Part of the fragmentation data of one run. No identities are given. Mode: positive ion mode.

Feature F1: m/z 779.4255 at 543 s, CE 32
ABUNDANT, >33%: 409.1898 | LESS ABUNDANT, 8-33%: 347.1530, 355.1583, 373.1676, 391.1794 | LOW ABUNDANCE, <8%: 329.1428, 365.1629

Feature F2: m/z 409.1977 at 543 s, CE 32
ABUNDANT, >33%: 347.1528, 373.1692, 391.1791 | LESS ABUNDANT, 8-33%: 311.1314, 329.1431, 337.1432, 355.1578, 365.1664 | LOW ABUNDANCE, <8%: 165.0228, 167.0374, 221.0847, 229.0900, 285.1148

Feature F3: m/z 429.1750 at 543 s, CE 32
ABUNDANT, >33%: 339.1276, 343.1197, 361.1264, 367.1196, 379.1366, 397.1455, 411.1513 | LESS ABUNDANT, 8-33%: 172.9899, 187.0064, 209.0264, 241.0516, 337.7646, 341.0998, 393.1327

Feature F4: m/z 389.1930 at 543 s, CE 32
ABUNDANT, >33%: 389.1933 | LOW ABUNDANCE, <8%: 371.1826

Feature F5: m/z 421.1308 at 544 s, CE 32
ABUNDANT, >33%: 403.1159 | LESS ABUNDANT, 8-33%: 263.0355, 281.0493, 329.0826, 385.1082, 403.2144 | LOW ABUNDANCE, <8%: 72.9374, 208.0958, 277.0518, 294.1686, 331.1031, 343.1017, 367.1003, 389.1800

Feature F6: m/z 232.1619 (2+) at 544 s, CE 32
ABUNDANT, >33%: 183.9112, 201.0466, 223.1561 | LESS ABUNDANT, 8-33%: 84.0805, 84.9603, 85.0284, 99.0806, 143.0703, 155.0385, 166.1044, 173.0486, 173.0795, 199.9438, 201.9243, 213.9580, 217.9528, 219.0239, 223.6575

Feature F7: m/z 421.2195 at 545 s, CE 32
ABUNDANT, >33%: 421.2233 | LESS ABUNDANT, 8-33%: 403.1144 | LOW ABUNDANCE, <8%: 259.0448, 263.0387, 277.0540, 281.0526, 289.0513, 294.1707, 295.0681, 305.0481, 307.0634, 329.0858, 331.0990, 343.0937, 367.1002, 385.1075, 403.2165, 404.1285

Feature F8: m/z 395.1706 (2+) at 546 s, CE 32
ABUNDANT, >33%: 136.0757, 377.2279 | LESS ABUNDANT, 8-33%: 119.0494, 313.6437, 329.1438, 337.6590, 626.2685 | LOW ABUNDANCE, <8%: 72.0808, 91.0543, 107.0500, 137.0790, 165.0535, 178.6541, 182.0824, 328.6525, 377.6514, 386.1625, 386.6604

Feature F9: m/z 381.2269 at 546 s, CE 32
ABUNDANT, >33%: 120.0562, 196.0932, 267.1166, 299.2001

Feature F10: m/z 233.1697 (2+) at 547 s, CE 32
ABUNDANT, >33%: 210.1669, 224.1645 | LESS ABUNDANT, 8-33%: 84.0809, 167.1117, 173.0486, 201.0472, 215.1591, 224.6662 | LOW ABUNDANCE, <8%: 84.9589, 99.0794, 153.1142, 155.0378, 201.1636, 205.0117, 210.6687, 215.6619, 219.0245, 402.3035

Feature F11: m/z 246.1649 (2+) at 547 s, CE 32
ABUNDANT, >33%: 183.9122, 199.9433, 217.9542, 237.1600 | LESS ABUNDANT, 8-33%: 114.1031, 180.1060, 185.9270, 201.9221, 203.9388, 213.9584, 228.1570, 231.9697, 237.6608 | LOW ABUNDANCE, <8%: 70.0650, 132.0796, 165.9020, 167.9179, 168.9262

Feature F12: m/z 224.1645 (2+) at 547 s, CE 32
ABUNDANT, >33%: 226.0438 | LESS ABUNDANT, 8-33%: 215.1588, 224.1683, 227.0412, 228.0236 | LOW ABUNDANCE, <8%: 105.9348, 145.9660, 149.9603, 163.9763, 167.1118, 195.9129, 208.0321, 210.1662, 215.6605

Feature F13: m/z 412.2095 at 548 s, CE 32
ABUNDANT, >33%: 368.2197 | LESS ABUNDANT, 8-33%: 302.8036

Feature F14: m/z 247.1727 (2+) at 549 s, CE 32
ABUNDANT, >33%: 224.1702, 238.1675, 247.1726 | LESS ABUNDANT, 8-33%: 114.1025, 167.1181, 215.1650, 229.1626, 238.6691 | LOW ABUNDANCE, <8%: 70.0652, 112.0872, 132.0791, 159.1204, 181.1135, 187.1501, 208.1528, 215.6638, 224.6709, 229.6630

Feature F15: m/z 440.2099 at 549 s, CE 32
ABUNDANT, >33%: 358.2069, 422.1995, 440.2116 | LESS ABUNDANT, 8-33%: 228.0677, 297.1841, 315.1979, 404.1850 | LOW ABUNDANCE, <8%: 131.0858, 145.1016, 214.2323, 215.0623, 240.0697, 254.2480, 279.1747, 338.1440, 340.1974, 383.6853, 390.1763

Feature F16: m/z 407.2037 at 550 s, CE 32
ABUNDANT, >33%: 407.2012 | LESS ABUNDANT, 8-33%: 375.2138, 389.1630 | LOW ABUNDANCE, <8%: 216.8567, 277.1054, 291.1199, 301.1052, 305.1731, 315.1291, 319.1187, 333.1391, 337.1303, 345.1332, 349.1313, 353.1411, 361.1329, 363.1378, 371.1513

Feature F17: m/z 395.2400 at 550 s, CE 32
ABUNDANT, >33%: 395.2409 | LESS ABUNDANT, 8-33%: 377.2300

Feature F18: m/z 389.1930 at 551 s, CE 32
ABUNDANT, >33%: 389.1933 | LOW ABUNDANCE, <8%: 371.1837

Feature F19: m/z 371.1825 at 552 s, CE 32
ABUNDANT, >33%: 371.1829 | LOW ABUNDANCE, <8%: 301.1421

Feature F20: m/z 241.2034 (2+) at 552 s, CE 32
ABUNDANT, >33%: 58.0654, 123.1170, 241.2063, 342.2639 | LESS ABUNDANT, 8-33%: 81.0701, 95.0857, 140.1432, 143.0858, 147.0814, 157.1003, 159.0803, 183.9130, 185.0939, 199.1166, 199.1436, 223.1503, 229.0012, 343.2664

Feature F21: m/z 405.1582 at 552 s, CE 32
ABUNDANT, >33%: 307.0833, 373.1995, 387.1476 | LESS ABUNDANT, 8-33%: 56.9650, 245.0452, 261.0815, 263.0553, 273.0813, 279.0928, 289.0712, 291.0912, 303.1552, 317.1095, 335.1168, 343.1552, 361.1765, 369.1328 | LOW ABUNDANCE, <8%: 265.0760

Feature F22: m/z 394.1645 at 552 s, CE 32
ABUNDANT, >33%: 362.1345, 376.2183 | LESS ABUNDANT, 8-33%: 140.0034, 206.0724, 253.0865, 271.0959, 301.1404, 318.1465, 319.1591, 329.1390, 344.1300, 370.6806, 375.2140, 380.1482 | LOW ABUNDANCE, <8%: 172.0652, 235.0751, 350.1814, 368.1891

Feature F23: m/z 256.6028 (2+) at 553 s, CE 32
ABUNDANT, >33%: 122.0265, 131.0860, 145.1008, 157.1017, 159.1166, 178.0828, 178.9691, 187.0879, 196.0928, 196.9216, 197.1316, 229.0758, 239.1829, 242.9295, 243.0521 | LESS ABUNDANT, 8-33%: 171.1171, 199.1482, 355.1580

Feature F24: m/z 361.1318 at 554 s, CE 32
ABUNDANT, >33%: 361.1324 | LESS ABUNDANT, 8-33%: 56.9650, 131.0845, 145.1017, 164.1650, 317.1426, 329.1108, 343.1165

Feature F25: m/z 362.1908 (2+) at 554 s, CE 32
ABUNDANT, >33%: 362.1925 | LESS ABUNDANT, 8-33%: 701.4003 | LOW ABUNDANCE, <8%: 50.9924, 58.8825, 146.0529, 272.0796, 344.1201, 345.1324

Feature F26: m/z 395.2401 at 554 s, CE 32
ABUNDANT, >33%: 395.2403 | LESS ABUNDANT, 8-33%: 377.2297

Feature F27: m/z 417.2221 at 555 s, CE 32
ABUNDANT, >33%: 417.2223 | LOW ABUNDANCE, <8%: 355.1882, 373.1956, 399.2179

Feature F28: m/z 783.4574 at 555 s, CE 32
ABUNDANT, >33%: 411.2054 | LESS ABUNDANT, 8-33%: 331.1577, 349.1685, 357.1739, 375.1844, 393.1948

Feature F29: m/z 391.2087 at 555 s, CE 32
ABUNDANT, >33%: 391.2092 | LOW ABUNDANCE, <8%: 373.2067

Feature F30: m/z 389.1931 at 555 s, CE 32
ABUNDANT, >33%: 389.1930 | LOW ABUNDANCE, <8%: 371.1825

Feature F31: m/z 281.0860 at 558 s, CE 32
ABUNDANT, >33%: 267.0706 | LESS ABUNDANT, 8-33%: 235.0439, 249.0608 | LOW ABUNDANCE, <8%: 119.0859, 130.9816, 211.0442, 237.0598, 263.1787

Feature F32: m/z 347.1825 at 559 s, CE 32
ABUNDANT, >33%: 347.1826 | LOW ABUNDANCE, <8%: 329.1717

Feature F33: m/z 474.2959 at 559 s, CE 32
ABUNDANT, >33%: 430.3016 | LESS ABUNDANT, 8-33%: 330.2166, 412.2844 | LOW ABUNDANCE, <8%: 95.0603, 110.0718, 236.1641, 314.2086, 358.1972, 359.2191

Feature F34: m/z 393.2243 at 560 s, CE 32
ABUNDANT, >33%: 393.2195 | LESS ABUNDANT, 8-33%: 375.2124

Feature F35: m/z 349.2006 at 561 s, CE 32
ABUNDANT, >33%: 261.1843, 295.1692, 313.1802, 331.1908 | LESS ABUNDANT, 8-33%: 81.0699, 85.0649, 119.0856, 131.0857, 143.0854, 145.1015, 173.0977, 183.1173, 237.1275, 255.1372, 259.1648, 277.1595, 285.1850, 287.1644

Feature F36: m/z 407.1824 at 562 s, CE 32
ABUNDANT, >33%: 371.1528, 389.1634 | LESS ABUNDANT, 8-33%: 221.0469, 301.1509, 319.1608, 353.1413 | LOW ABUNDANCE, <8%: 165.0220, 179.0384, 183.0325, 223.0635, 239.0590, 245.0877, 247.0635, 263.0942, 265.0758, 315.1271, 327.1221, 345.1283

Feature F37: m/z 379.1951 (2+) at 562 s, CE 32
ABUNDANT, >33%: 361.1033, 379.1938, 389.1632 | LESS ABUNDANT, 8-33%: 77.3808, 98.6529, 164.3826, 216.3346, 302.7793, 315.2013, 347.1706, 407.1728, 529.1907, 668.1030

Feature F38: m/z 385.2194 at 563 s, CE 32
ABUNDANT, >33%: 385.2197 | LOW ABUNDANCE, <8%: 72.9362

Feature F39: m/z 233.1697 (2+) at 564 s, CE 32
ABUNDANT, >33%: 173.0485, 201.0459, 219.0228, 224.1640 | LESS ABUNDANT, 8-33%: 84.9595, 99.0807, 135.0444, 155.0382, 173.1329, 187.0013, 187.1124, 189.0171, 191.0591, 205.0122, 210.1686, 215.1063, 215.1576, 224.6671

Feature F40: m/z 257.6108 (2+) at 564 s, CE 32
ABUNDANT, >33%: 188.0950, 229.0750, 242.9299, 244.0507 | LESS ABUNDANT, 8-33%: 55.9348, 72.9370, 84.9601, 90.9481, 104.1074, 157.1021, 179.0904, 197.0984, 197.1348, 216.9152, 224.9190, 227.4528, 243.0506, 243.9336

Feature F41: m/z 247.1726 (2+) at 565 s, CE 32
ABUNDANT, >33%: 224.1703, 238.1676 | LESS ABUNDANT, 8-33%: 114.1028, 159.1182, 167.1176, 215.1653, 224.6718, 229.1636, 238.6693 | LOW ABUNDANCE, <8%: 55.0545, 70.0652, 83.0856, 201.1261, 215.6631, 216.1734, 219.0266, 229.6618, 232.9276

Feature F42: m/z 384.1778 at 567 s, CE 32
ABUNDANT, >33%: 194.1555, 212.1649, 225.1500, 230.1761, 323.1273, 366.1697 | LESS ABUNDANT, 8-33%: 65.9068, 117.8733, 155.0096, 209.1317, 268.1897

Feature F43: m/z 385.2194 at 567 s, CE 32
ABUNDANT, >33%: 385.2194 | LOW ABUNDANCE, <8%: 191.9882, 367.1764

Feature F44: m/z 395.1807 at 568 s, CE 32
ABUNDANT, >33%: 375.1737 | LESS ABUNDANT, 8-33%: 299.2032, 357.1645, 359.1634, 363.1464, 377.1370, 377.2267 | LOW ABUNDANCE, <8%: 58.8912, 145.1026, 320.7820

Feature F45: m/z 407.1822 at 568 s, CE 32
ABUNDANT, >33%: 371.1526, 389.1624 | LESS ABUNDANT, 8-33%: 146.0964, 147.1002, 221.0491, 247.0655, 260.1828, 265.0750, 283.0847, 319.1484, 337.1282, 375.2196 | LOW ABUNDANCE, <8%: 112.1113, 165.0228, 239.0586, 245.0853, 263.0946, 345.1430

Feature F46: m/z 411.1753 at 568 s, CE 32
ABUNDANT, >33%: 393.1638 | LESS ABUNDANT, 8-33%: 375.1533 | LOW ABUNDANCE, <8%: 297.1068

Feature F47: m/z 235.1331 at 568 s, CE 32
ABUNDANT, >33%: 235.1358 | LESS ABUNDANT, 8-33%: 84.9595, 193.1015, 217.1212 | LOW ABUNDANCE, <8%: 72.9365, 81.0695, 100.9895, 105.0703, 121.0646, 163.0279, 175.1109, 188.9669, 189.0465, 199.1109, 207.0544, 207.1171, 220.9059, 220.9857

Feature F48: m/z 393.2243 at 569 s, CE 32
ABUNDANT, >33%: 393.2245 | LOW ABUNDANCE, <8%: 375.2146

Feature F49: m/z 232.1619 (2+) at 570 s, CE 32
ABUNDANT, >33%: 55.0546, 83.0857, 84.0807, 85.0288, 143.0687, 172.0847, 172.1212, 173.0494, 173.1151, 174.0990, 183.9130, 186.1371, 201.0446, 214.1295, 363.2286 | LESS ABUNDANT, 8-33%: 131.0847, 170.1055, 217.9539

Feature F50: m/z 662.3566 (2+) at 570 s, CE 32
ABUNDANT, >33%: 653.3520, 653.8522, 760.3839 | LESS ABUNDANT, 8-33%: 110.0716, 120.0813, 129.1019, 266.1144, 381.1714, 402.2287, 492.2350, 532.2736, 644.3454, 644.8463, 662.3648, 761.3854, 999.5007 | LOW ABUNDANCE, <8%: 201.1240, 437.7108

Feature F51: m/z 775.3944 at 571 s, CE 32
ABUNDANT, >33%: 407.1738 | LESS ABUNDANT, 8-33%: 371.1526, 389.1632 | LOW ABUNDANCE, <8%: 265.0742

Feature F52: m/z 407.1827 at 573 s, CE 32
ABUNDANT, >33%: 371.1526, 389.1636 | LESS ABUNDANT, 8-33%: 165.0227, 181.0177, 221.0471, 239.0582, 245.0857, 247.0639, 263.0955, 265.0741, 283.0869, 301.1538, 319.1578, 345.1364 | LOW ABUNDANCE, <8%: 183.0321, 219.0705, 327.1339, 353.1419

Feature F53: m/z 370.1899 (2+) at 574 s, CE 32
ABUNDANT, >33%: 389.1629 | LESS ABUNDANT, 8-33%: 81.0701, 95.0858, 121.1015, 147.1182, 315.1986, 387.1458, 390.1704, 407.1747 | LOW ABUNDANCE, <8%: 67.0543, 93.0694, 107.0862, 131.0856, 133.1019, 149.1317, 161.1328, 297.1847, 319.1593

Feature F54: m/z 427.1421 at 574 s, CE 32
ABUNDANT, >33%: 395.1325, 409.1438 | LESS ABUNDANT, 8-33%: 170.9943, 187.0052, 189.0051, 283.0638, 337.1158, 339.1525, 351.1048, 365.1331, 377.1188, 391.1311, 407.1331, 413.1447 | LOW ABUNDANCE, <8%: 174.9876, 205.0192, 341.1039, 359.1130

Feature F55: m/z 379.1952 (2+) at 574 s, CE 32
ABUNDANT, >33%: 361.1768, 377.1887, 379.1898 | LESS ABUNDANT, 8-33%: 121.1016, 359.1716, 387.1407, 389.1667, 407.1689 | LOW ABUNDANCE, <8%: 81.0696, 93.0694, 95.0852, 119.0853, 299.1260, 321.1443, 323.1563, 388.1458, 390.1646, 391.1779

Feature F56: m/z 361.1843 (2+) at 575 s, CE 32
ABUNDANT, >33%: 302.8100, 343.1039, 371.1465, 379.1873, 387.1439, 389.1637, 390.1686 | LESS ABUNDANT, 8-33%: 66.4488, 359.0904, 509.6697

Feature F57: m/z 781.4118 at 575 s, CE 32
ABUNDANT, >33%: 409.1895, 410.1925, 411.1870 | LESS ABUNDANT, 8-33%: 374.1694, 391.1797, 392.1834, 393.1687, 413.1866 | LOW ABUNDANCE, <8%: 347.1556, 373.1649, 375.1647, 395.1817, 412.1901, 415.2094

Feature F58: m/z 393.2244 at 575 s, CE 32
ABUNDANT, >33%: 393.2245 | LOW ABUNDANCE, <8%: 375.2100

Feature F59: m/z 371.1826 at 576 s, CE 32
ABUNDANT, >33%: 371.1830 | LOW ABUNDANCE, <8%: 370.9584, 371.3993

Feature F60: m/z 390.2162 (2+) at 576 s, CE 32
ABUNDANT, >33%: 372.1891, 373.1796, 409.1894 | LESS ABUNDANT, 8-33%: 93.0707, 97.5416, 97.5548, 121.1013, 145.1003, 299.1999, 317.2107, 335.2234, 377.1885, 392.1818, 410.2000 | LOW ABUNDANCE, <8%: 95.0861, 207.4974, 273.1879, 303.1656

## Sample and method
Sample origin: Homo sapiens
MS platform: Thermo Q Exactive HF-X Orbitrap
Study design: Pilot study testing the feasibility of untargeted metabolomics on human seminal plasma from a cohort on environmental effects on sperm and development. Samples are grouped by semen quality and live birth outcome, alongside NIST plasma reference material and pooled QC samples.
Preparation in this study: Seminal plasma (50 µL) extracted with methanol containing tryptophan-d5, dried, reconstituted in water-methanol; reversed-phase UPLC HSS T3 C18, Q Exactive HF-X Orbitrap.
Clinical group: normal semen quality
Birth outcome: Not-live birth
Material: seminal plasma
Run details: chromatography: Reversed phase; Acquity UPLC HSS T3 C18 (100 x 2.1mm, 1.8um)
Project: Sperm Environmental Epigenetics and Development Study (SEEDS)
